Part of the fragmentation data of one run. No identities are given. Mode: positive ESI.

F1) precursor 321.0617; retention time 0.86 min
strong (>30%): 60.989 68.943 80.941 81.021 103.029
medium (5-30%): 56.944 70.991 75.004 82.017 82.028 82.957 84.935 97.004 165.037

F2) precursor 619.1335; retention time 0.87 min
strong (>30%): 159.001
medium (5-30%): 57.013 60.991 160.005 174.964 245.951 314.078
weak (<5%): 75.005 84.936 194.991 206.946 220.970 393.912

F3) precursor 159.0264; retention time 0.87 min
strong (>30%): 51.004 51.999 63.002 65.019 66.012
medium (5-30%): 49.995 59.908 63.998 67.019 73.994 76.008 77.015 89.017 103.032

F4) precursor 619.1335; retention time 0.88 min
strong (>30%): 159.001
medium (5-30%): 60.988 160.005 174.963
weak (<5%): 76.007 95.061 102.995 110.950 165.121 231.890 364.839

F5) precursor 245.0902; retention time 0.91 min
strong (>30%): 65.019 77.017 91.032
medium (5-30%): 66.021 79.034 89.014 92.035 95.037 101.013 103.031 104.024 130.038 152.037 185.005

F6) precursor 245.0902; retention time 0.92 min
strong (>30%): 65.021 77.020 91.034
medium (5-30%): 51.006 53.020 54.016 55.026 67.022 72.917 103.032 115.033 117.031 130.038 146.047

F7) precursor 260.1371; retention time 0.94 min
strong (>30%): 55.022 77.018 82.031 91.033 94.042 103.030 130.041 131.035 156.041 183.054 196.068
medium (5-30%): 65.020 104.027 118.039

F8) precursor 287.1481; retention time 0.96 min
strong (>30%): 54.025 81.030
medium (5-30%): 55.032 77.024 79.039 82.036 91.041 103.037 115.031 131.041 140.027 144.059 154.039 169.047

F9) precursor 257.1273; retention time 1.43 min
strong (>30%): 53.025
medium (5-30%): 51.010 54.030 65.026 77.027 79.037 91.038 106.029 115.038 130.047 243.065
weak (<5%): 102.014 116.029 128.042

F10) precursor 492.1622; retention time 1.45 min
strong (>30%): 75.025 89.036 109.048 144.050 147.041 154.062 167.063 184.074 207.066 212.141 219.042 227.092 291.973 349.129

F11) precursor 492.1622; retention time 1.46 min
strong (>30%): 83.038 84.033 99.031 109.061 110.053 118.051 121.010 136.093 144.025 145.027 195.063 224.098 318.053 455.197

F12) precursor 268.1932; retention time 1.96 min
strong (>30%): 65.030 77.030 79.042 80.042 91.044 118.051 128.047 130.048 140.034 166.046 167.054 168.059 169.067
medium (5-30%): 117.044

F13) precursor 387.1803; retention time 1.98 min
strong (>30%): 77.030 79.045 105.058
medium (5-30%): 91.043 103.042 106.060
weak (<5%): 51.017 53.033 55.047 65.031 78.033 80.049 85.018 93.058

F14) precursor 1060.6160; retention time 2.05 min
strong (>30%): 988.500 1016.490 1017.491 1032.531 1033.520
medium (5-30%): 545.212 819.421 820.402 846.466 989.497 989.534 1018.492 1042.493 1043.519

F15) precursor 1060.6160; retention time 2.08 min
strong (>30%): 988.761 1016.770 1017.767 1018.767 1032.802
medium (5-30%): 462.386 533.428 862.649 931.722 989.765 1019.759 1033.793 1034.793 1042.772

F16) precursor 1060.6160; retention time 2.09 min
strong (>30%): 1016.760 1017.768 1032.797
medium (5-30%): 533.433 832.637 889.657 931.723 988.755 989.763 1018.771 1033.805 1034.810 1042.783 1043.766

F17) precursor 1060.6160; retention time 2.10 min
strong (>30%): 1016.763 1017.762 1032.790
medium (5-30%): 308.197 423.284 462.377 988.758 989.767 990.765 999.749 1018.762 1020.753 1033.794 1034.803

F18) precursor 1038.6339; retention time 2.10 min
strong (>30%): 72.093 86.111 159.119 171.141 187.138 258.167
medium (5-30%): 169.124 171.179 199.178 242.191 272.218 300.218 300.236 399.316

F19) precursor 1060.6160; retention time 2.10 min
strong (>30%): 1016.589 1060.612
medium (5-30%): 988.586 1017.598 1018.592 1032.613 1033.617
weak (<5%): 521.276 989.582 1019.573 1034.603 1042.592 1043.578 1044.601

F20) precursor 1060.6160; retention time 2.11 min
strong (>30%): 1016.589 1060.615
medium (5-30%): 988.579 1017.589 1018.586 1032.606 1033.628
weak (<5%): 349.212 420.253 422.206 719.419 972.638 1016.509 1019.603

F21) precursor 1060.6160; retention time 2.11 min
strong (>30%): 1060.613
medium (5-30%): 988.590 989.585 1016.590 1017.586 1018.596 1032.610 1033.621
weak (<5%): 533.334 931.562 933.537 1019.597 1034.623 1043.620

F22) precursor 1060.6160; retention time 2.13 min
strong (>30%): 1060.610
medium (5-30%): 988.594 989.582 1016.586 1017.591 1018.582 1032.618 1033.615
weak (<5%): 433.270 533.337 990.611 1019.588 1034.609 1042.588

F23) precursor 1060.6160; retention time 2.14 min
strong (>30%): 1016.586 1060.614
medium (5-30%): 988.578 1017.587 1018.586 1032.611
weak (<5%): 165.107 932.567 989.580 990.591 1033.616 1034.604 1042.592 1043.587

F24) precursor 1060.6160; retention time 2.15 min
strong (>30%): 1060.617
medium (5-30%): 988.579 1016.587 1017.588 1018.588 1032.612 1033.619
weak (<5%): 140.029 462.295 972.569 989.603 1017.682 1034.607 1042.619

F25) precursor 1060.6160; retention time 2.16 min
strong (>30%): 1016.588 1060.610
medium (5-30%): 988.581 1017.582 1018.601 1032.612 1033.618
weak (<5%): 96.903 933.535 972.588 989.582 1019.579 1034.618 1044.593

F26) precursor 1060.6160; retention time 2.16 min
strong (>30%): 1016.589 1060.610
medium (5-30%): 988.588 989.578 1017.583 1018.587 1032.611 1042.597
weak (<5%): 448.279 462.300 462.318 632.387 917.505 1033.620

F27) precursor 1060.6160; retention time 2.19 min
strong (>30%): 1016.587 1060.616
medium (5-30%): 1017.585 1018.587 1032.612 1033.611 1033.640
weak (<5%): 420.249 931.559 988.589 989.592 1017.701 1042.596 1043.606

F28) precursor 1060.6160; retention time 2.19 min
strong (>30%): 1016.593 1060.620
medium (5-30%): 988.596 989.598 1017.591 1018.594 1032.622 1033.621 1042.625
weak (<5%): 462.297 649.377 990.562 1034.632 1043.590

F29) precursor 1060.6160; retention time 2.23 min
strong (>30%): 1060.613
medium (5-30%): 988.591 1016.589 1017.586 1032.626 1033.621
weak (<5%): 462.303 519.312 520.308 787.502 989.619 1018.578 1042.584 1043.580

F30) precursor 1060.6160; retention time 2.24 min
strong (>30%): 1016.581 1060.608
medium (5-30%): 988.588 1017.574 1032.614 1033.614 1043.588
weak (<5%): 519.320 719.411 731.454 917.546 989.583 1018.578 1042.604

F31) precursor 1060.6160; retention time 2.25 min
strong (>30%): 1016.585 1060.615
medium (5-30%): 988.580 1017.589 1018.592 1032.613 1033.619
weak (<5%): 393.237 545.309 917.528 989.586 999.582 1042.599 1043.598

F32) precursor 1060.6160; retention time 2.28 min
strong (>30%): 1016.589 1060.617
medium (5-30%): 988.594 1017.593 1018.590 1032.614 1033.623
weak (<5%): 619.324 652.287 890.502 917.551 989.595 1034.612 1042.586

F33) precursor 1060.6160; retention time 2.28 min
strong (>30%): 1016.586 1060.613
medium (5-30%): 1017.586 1018.596 1032.621 1033.620
weak (<5%): 464.269 719.401 845.329 916.509 931.544 988.590 989.590 1042.577

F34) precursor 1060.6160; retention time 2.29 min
strong (>30%): 1016.596 1060.619
medium (5-30%): 988.599 989.596 1017.594 1017.640 1018.584 1032.624 1033.622
weak (<5%): 931.568 990.583 1034.614 1042.593 1043.589

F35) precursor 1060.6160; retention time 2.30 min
strong (>30%): 1060.616
medium (5-30%): 988.591 1016.594 1017.587 1018.592 1032.624 1033.629
weak (<5%): 270.147 818.485 889.533 931.585 989.585 990.648 1042.598

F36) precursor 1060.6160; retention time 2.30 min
strong (>30%): 1016.580 1060.610
medium (5-30%): 988.598 1017.583 1018.577 1032.608 1033.623 1034.609
weak (<5%): 719.406 932.580 961.533 972.610 989.548 1043.597

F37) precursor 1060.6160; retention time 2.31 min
strong (>30%): 1016.587 1060.611
medium (5-30%): 988.583 1017.587 1018.580 1032.612 1033.599
weak (<5%): 492.358 982.893 989.578 989.615 990.609 1018.646 1042.588

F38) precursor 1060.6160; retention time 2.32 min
strong (>30%): 1016.591 1060.618
medium (5-30%): 292.197 988.600 1017.596 1018.596 1032.609 1033.639 1043.615
weak (<5%): 422.221 618.372 733.435 988.547 1034.649

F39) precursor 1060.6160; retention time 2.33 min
strong (>30%): 1060.626
medium (5-30%): 988.596 989.598 1016.593 1017.601 1032.625 1033.625
weak (<5%): 832.494 901.555 1018.586 1018.616 1034.628 1042.601 1043.608

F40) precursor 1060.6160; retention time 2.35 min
strong (>30%): 1016.584 1060.610
medium (5-30%): 1017.585 1018.589 1032.603 1033.611 1042.588
weak (<5%): 298.213 889.506 958.503 988.580 988.640 989.584 989.612

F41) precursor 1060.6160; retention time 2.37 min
strong (>30%): 1016.584 1060.612
medium (5-30%): 988.596 1017.586 1018.585 1032.608 1033.616
weak (<5%): 58.063 263.147 383.229 672.329 719.403 931.553 1018.617

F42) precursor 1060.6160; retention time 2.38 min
strong (>30%): 1016.584 1060.614
medium (5-30%): 988.592 989.563 1017.586 1018.579 1032.612 1033.606
weak (<5%): 467.262 502.301 932.560 989.607 1034.591 1043.605

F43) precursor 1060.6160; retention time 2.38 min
strong (>30%): 1016.582 1060.613
medium (5-30%): 961.560 988.583 989.591 1017.586 1018.586 1032.610 1033.629 1034.602
weak (<5%): 947.570 1042.574 1042.615 1044.624

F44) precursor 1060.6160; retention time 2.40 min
strong (>30%): 1016.575 1060.613
medium (5-30%): 988.593 1017.584 1018.580 1032.611
weak (<5%): 211.172 462.286 719.412 931.557 931.581 1019.587 1033.623 1042.593

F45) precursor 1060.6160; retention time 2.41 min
strong (>30%): 1060.612
medium (5-30%): 988.571 988.593 1016.580 1017.590 1018.592 1032.613 1033.620
weak (<5%): 917.561 919.538 989.582 989.614 1034.638 1043.572

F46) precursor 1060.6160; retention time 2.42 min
strong (>30%): 1016.582 1060.613
medium (5-30%): 988.584 1017.587 1032.615 1033.631
weak (<5%): 719.410 736.381 931.558 932.554 961.556 989.577 1018.579 1042.607

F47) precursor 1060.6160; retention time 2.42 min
strong (>30%): 1016.588 1060.614
medium (5-30%): 988.595 989.593 1017.595 1018.587 1032.613 1033.613
weak (<5%): 462.304 719.405 931.556 1018.634 1034.612 1042.602

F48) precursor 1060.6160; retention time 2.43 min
strong (>30%): 1060.616
medium (5-30%): 988.585 1016.588 1017.593 1018.591 1032.617 1033.619
weak (<5%): 571.352 931.555 933.539 989.587 1034.595 1042.582 1043.595

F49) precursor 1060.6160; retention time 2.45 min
strong (>30%): 1016.582 1060.612
medium (5-30%): 988.581 1017.586 1018.580 1032.609 1033.621 1042.596
weak (<5%): 292.190 462.289 931.575 932.551 989.600 1043.591

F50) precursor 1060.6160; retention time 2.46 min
strong (>30%): 1060.610
medium (5-30%): 988.582 1016.583 1017.588 1018.583 1032.604 1032.645 1033.609
weak (<5%): 889.515 931.564 961.556 961.587 989.590 1033.670

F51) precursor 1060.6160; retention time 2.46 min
strong (>30%): 1016.587 1060.610
medium (5-30%): 988.587 1017.591 1032.617 1033.628
weak (<5%): 390.203 832.492 989.603 998.579 1018.594 1034.610 1035.604 1043.588

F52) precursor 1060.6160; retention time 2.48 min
strong (>30%): 1016.582 1060.609
medium (5-30%): 988.579 1017.580 1018.594 1032.622 1033.619
weak (<5%): 753.255 889.521 932.567 989.593 1019.586 1034.615 1042.599

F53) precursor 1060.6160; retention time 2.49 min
strong (>30%): 1016.581 1060.614
medium (5-30%): 988.587 1017.585 1032.606 1033.616
weak (<5%): 719.417 791.457 890.530 931.558 989.588 1018.585 1042.613 1043.585

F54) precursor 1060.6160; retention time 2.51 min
strong (>30%): 1016.583 1060.612
medium (5-30%): 988.584 989.597 1017.584 1018.579 1032.609 1033.604
weak (<5%): 270.147 733.434 1034.618 1042.589 1042.612 1043.611

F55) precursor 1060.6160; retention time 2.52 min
strong (>30%): 1016.586 1060.611
medium (5-30%): 988.598 1017.587 1017.633 1018.578 1032.616 1033.615
weak (<5%): 462.310 931.568 933.552 989.587 989.617 1042.586

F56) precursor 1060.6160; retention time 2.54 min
strong (>30%): 1016.765 1017.774
medium (5-30%): 110.115 319.255 847.688 919.718 931.729 988.760 989.749 989.794 1018.769 1032.794 1033.791 1034.820

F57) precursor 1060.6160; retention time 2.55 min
strong (>30%): 1016.761 1017.772 1033.804
medium (5-30%): 57.077 58.079 253.930 931.714 988.757 989.767 1018.775 1032.809 1034.797 1042.776 1043.800

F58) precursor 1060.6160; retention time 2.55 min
strong (>30%): 1016.763 1017.764 1032.793 1033.804
medium (5-30%): 174.159 270.198 462.380 988.757 989.762 990.753 1018.754 1018.780 1034.805 1042.766

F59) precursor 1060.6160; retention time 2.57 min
strong (>30%): 1016.768 1017.760
medium (5-30%): 464.367 890.666 919.695 988.758 989.754 989.806 990.756 1018.771 1032.791 1033.793 1034.786 1042.766

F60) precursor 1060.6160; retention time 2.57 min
strong (>30%): 1016.760 1017.759 1032.785 1033.787
medium (5-30%): 294.173 422.275 522.368 719.560 931.704 941.719 988.757 989.750 1018.771 1042.780

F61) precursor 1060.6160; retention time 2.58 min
strong (>30%): 988.754 1016.763 1017.766 1033.792
medium (5-30%): 274.209 731.546 989.760 989.805 1018.766 1019.725 1032.788 1034.795 1042.814 1043.776

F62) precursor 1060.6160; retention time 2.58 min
strong (>30%): 1016.766 1017.763 1032.794
medium (5-30%): 164.103 270.185 461.314 832.636 972.747 988.759 989.745 990.754 1018.775 1033.790 1042.767

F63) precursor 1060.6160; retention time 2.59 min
strong (>30%): 1016.582 1060.612
medium (5-30%): 988.597 989.580 1017.589 1018.582 1032.617 1033.633 1042.595
weak (<5%): 588.348 989.616 1019.604 1034.622 1043.606

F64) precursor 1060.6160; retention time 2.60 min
strong (>30%): 1016.584 1060.608
medium (5-30%): 719.416 988.584 989.606 1017.590 1018.596 1032.615 1033.624
weak (<5%): 832.475 931.570 1019.597 1034.609 1043.607

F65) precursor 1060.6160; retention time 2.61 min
strong (>30%): 1060.614
medium (5-30%): 988.580 1016.584 1017.597 1032.613 1033.622
weak (<5%): 292.200 349.210 733.453 989.593 1018.585 1034.593 1042.587 1043.628

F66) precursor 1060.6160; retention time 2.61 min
strong (>30%): 1017.586 1060.610
medium (5-30%): 1016.580 1032.611 1033.612
weak (<5%): 346.206 391.224 533.311 988.591 989.604 1018.583 1018.629 1019.585 1034.623

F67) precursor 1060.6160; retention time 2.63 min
strong (>30%): 1016.586 1060.613
medium (5-30%): 988.582 989.577 1017.582 1018.590 1032.609 1033.610
weak (<5%): 462.318 533.326 563.353 719.412 1042.585 1043.588

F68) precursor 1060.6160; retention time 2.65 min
strong (>30%): 1060.613
medium (5-30%): 988.578 989.597 1016.593 1017.592 1018.587 1032.613 1033.610
weak (<5%): 565.297 931.560 1019.598 1034.623 1042.588 1044.581

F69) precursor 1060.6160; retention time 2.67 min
strong (>30%): 1060.612
medium (5-30%): 988.592 1016.587 1017.585 1018.573 1032.613 1033.621
weak (<5%): 462.299 563.317 719.408 832.493 989.596 1018.619 1034.618

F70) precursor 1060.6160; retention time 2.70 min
strong (>30%): 1016.582 1060.614
medium (5-30%): 69.033 462.294 988.589 989.585 1017.590 1018.580 1032.611 1033.616
weak (<5%): 70.036 832.509 875.490 1043.606

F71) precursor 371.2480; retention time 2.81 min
strong (>30%): 339.185
medium (5-30%): 157.087 158.096 184.110 325.166 340.189
weak (<5%): 156.081 167.071 168.075 182.092 324.153 326.169 341.194 342.193

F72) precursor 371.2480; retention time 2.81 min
strong (>30%): 339.185 340.187
medium (5-30%): 157.087 158.095 182.096 184.109 325.168
weak (<5%): 156.077 185.113 310.144 326.173 337.164 341.186 355.208

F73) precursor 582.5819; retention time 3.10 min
strong (>30%): 57.080 70.078 71.097 88.091
medium (5-30%): 55.064 58.073 67.067 69.084 73.040 81.083 85.115 102.108 311.349
weak (<5%): 72.102

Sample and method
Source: Antarctic bacteria
Acquired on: Agilent QTOF
Study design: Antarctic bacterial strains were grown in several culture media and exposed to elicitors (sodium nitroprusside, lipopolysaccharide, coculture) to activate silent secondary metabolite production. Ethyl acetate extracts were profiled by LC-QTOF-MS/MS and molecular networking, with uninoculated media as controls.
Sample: medium: YES
Dataset: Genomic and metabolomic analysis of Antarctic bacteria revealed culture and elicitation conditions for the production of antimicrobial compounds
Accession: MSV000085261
